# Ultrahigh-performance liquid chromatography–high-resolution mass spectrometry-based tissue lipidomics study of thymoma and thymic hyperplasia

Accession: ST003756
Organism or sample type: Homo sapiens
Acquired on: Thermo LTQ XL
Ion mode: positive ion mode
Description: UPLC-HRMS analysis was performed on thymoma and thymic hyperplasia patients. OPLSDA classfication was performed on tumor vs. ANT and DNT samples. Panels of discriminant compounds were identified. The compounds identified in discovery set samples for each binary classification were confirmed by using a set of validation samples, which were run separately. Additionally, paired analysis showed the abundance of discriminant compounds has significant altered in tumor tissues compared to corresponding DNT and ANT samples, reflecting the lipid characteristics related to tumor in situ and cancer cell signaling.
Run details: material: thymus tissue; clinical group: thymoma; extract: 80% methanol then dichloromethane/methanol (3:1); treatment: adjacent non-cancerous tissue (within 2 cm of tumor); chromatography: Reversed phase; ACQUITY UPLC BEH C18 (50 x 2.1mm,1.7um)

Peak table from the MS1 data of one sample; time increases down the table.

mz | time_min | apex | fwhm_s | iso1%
794.566 | 9.70 | 2.5e4 | 13 | 43
748.583 | 9.70 | 1.4e4 | 17 | 38
658.538 | 9.70 | 4.6e3 | 12 | 34
856.524 | 9.70 | 2.9e3 | 16 | 64
688.584 | 9.72 | 1.6e4 | 14 | 54
686.569 | 9.72 | 7.4e3 | 12 | 54
768.531 | 9.72 | 6.4e3 | 11 | -
768.588 | 9.72 | 6.3e3 | 11 | 52
768.624 | 9.72 | 2.7e3 | 6 | -
972.494 | 9.73 | 3.4e3 | 15 | -
884.518 | 9.75 | 4.3e3 | 16 | 47
541.536 | 9.75 | 3.3e3 | 11 | -
502.314 | 9.79 | 3.8e3 | 42 | -
145.169 | 9.83 | 7.2e4 | 4 | -
712.584 | 9.83 | 5.1e3 | 14 | 60
161.070 | 9.83 | 3.3e3 | 28 | -
796.617 | 9.84 | 9.8e3 | 17 | 56
784.582 | 9.84 | 5.8e3 | 9 | 32
272.222 | 9.84 | 3.2e3 | 33 | -
113.107 | 9.92 | 6.9e4 | 13 | -
115.122 | 9.92 | 5.7e4 | 86 | 4
776.613 | 9.92 | 7.5e3 | 17 | 47
822.633 | 9.92 | 3.1e3 | 11 | -
134.986 | 9.94 | 7.4e3 | 25 | -
111.054 | 9.94 | 3.5e3 | 14 | -
156.149 | 9.96 | 3.8e3 | 39 | -
640.621 | 10.00 | 2.1e4 | 14 | 36
522.594 | 10.01 | 8.1e3 | 23 | -
102.125 | 10.05 | 4.5e3 | 8 | -
523.598 | 10.07 | 3.6e3 | 15 | -
718.571 | 10.09 | 4.6e3 | 18 | -
684.226 | 10.11 | 2.1e4 | 16 | -
684.175 | 10.11 | 2.0e4 | 16 | -
836.613 | 10.11 | 1.6e4 | 18 | 48
198.653 | 10.11 | 4.7e3 | 25 | -
684.298 | 10.11 | 3.9e3 | 10 | -
794.600 | 10.11 | 3.3e3 | 16 | -
130.122 | 10.11 | 2.8e3 | 20 | -
685.174 | 10.13 | 1.4e4 | 8 | 71
196.762 | 10.13 | 6.8e3 | 3 | -
744.577 | 10.13 | 3.5e3 | 15 | -
684.312 | 10.13 | 2.9e3 | 12 | -
684.365 | 10.13 | 2.8e3 | 13 | -
684.180 | 10.14 | 2.2e4 | 14 | -
684.124 | 10.14 | 4.3e3 | 12 | -
684.101 | 10.14 | 3.8e3 | 15 | -
685.121 | 10.14 | 3.3e3 | 15 | -
684.111 | 10.14 | 3.2e3 | 14 | -
794.613 | 10.14 | 2.8e3 | 10 | -
749.585 | 10.16 | 1.4e4 | 19 | 25
740.262 | 10.16 | 1.2e4 | 15 | 61
687.224 | 10.16 | 4.9e3 | 19 | -
690.188 | 10.16 | 4.7e3 | 16 | 41
744.585 | 10.16 | 2.9e3 | 19 | -
198.658 | 10.18 | 2.9e3 | 7 | -
685.176 | 10.20 | 1.1e4 | 8 | -
746.621 | 10.20 | 7.9e3 | 11 | -
198.650 | 10.20 | 4.9e3 | 12 | -
171.053 | 10.20 | 4.7e3 | 17 | -
685.135 | 10.20 | 4.1e3 | 10 | -
171.303 | 10.20 | 3.8e3 | 15 | -
244.190 | 10.20 | 3.1e3 | 45 | -
684.164 | 10.21 | 7.5e3 | 12 | 65
686.230 | 10.21 | 7.3e3 | 17 | 43
684.251 | 10.21 | 7.0e3 | 17 | 57
196.768 | 10.21 | 6.9e3 | 6 | -
684.141 | 10.21 | 6.9e3 | 11 | -
273.493 | 10.21 | 4.9e3 | 23 | -
684.283 | 10.23 | 5.3e3 | 14 | 55
684.131 | 10.23 | 5.0e3 | 13 | 52
717.225 | 10.23 | 3.4e3 | 13 | -
684.118 | 10.23 | 3.4e3 | 13 | -
814.620 | 10.25 | 2.2e4 | 19 | 18
685.246 | 10.25 | 4.4e3 | 12 | 66
198.651 | 10.25 | 4.2e3 | 12 | -
685.269 | 10.25 | 4.0e3 | 14 | -
117.146 | 10.25 | 3.0e3 | 69 | -
352.247 | 10.25 | 2.9e3 | 26 | -
860.518 | 10.25 | 2.8e3 | 20 | -
748.582 | 10.27 | 3.1e4 | 20 | -
745.618 | 10.27 | 2.0e4 | 19 | -
686.182 | 10.27 | 1.4e4 | 14 | -
766.532 | 10.27 | 4.0e3 | 18 | 40
166.086 | 10.27 | 3.4e3 | 15 | -
794.595 | 10.27 | 2.9e3 | 29 | -
686.174 | 10.29 | 8.0e3 | 5 | -
196.766 | 10.29 | 6.3e3 | 5 | -
603.512 | 10.29 | 2.9e3 | 27 | -
113.107 | 10.30 | 6.9e4 | 6 | -
686.235 | 10.30 | 5.6e3 | 7 | -
228.149 | 10.30 | 4.4e3 | 27 | -
792.563 | 10.32 | 1.4e4 | 41 | -
877.545 | 10.34 | 3.6e3 | 32 | -
774.599 | 10.37 | 4.8e4 | 16 | 41
835.613 | 10.37 | 4.3e3 | 41 | -
812.537 | 10.37 | 4.3e3 | 23 | -
824.613 | 10.37 | 3.9e3 | 17 | -
817.575 | 10.37 | 2.8e3 | 51 | -
628.548 | 10.39 | 3.2e3 | 66 | -
802.628 | 10.43 | 5.2e3 | 18 | 40
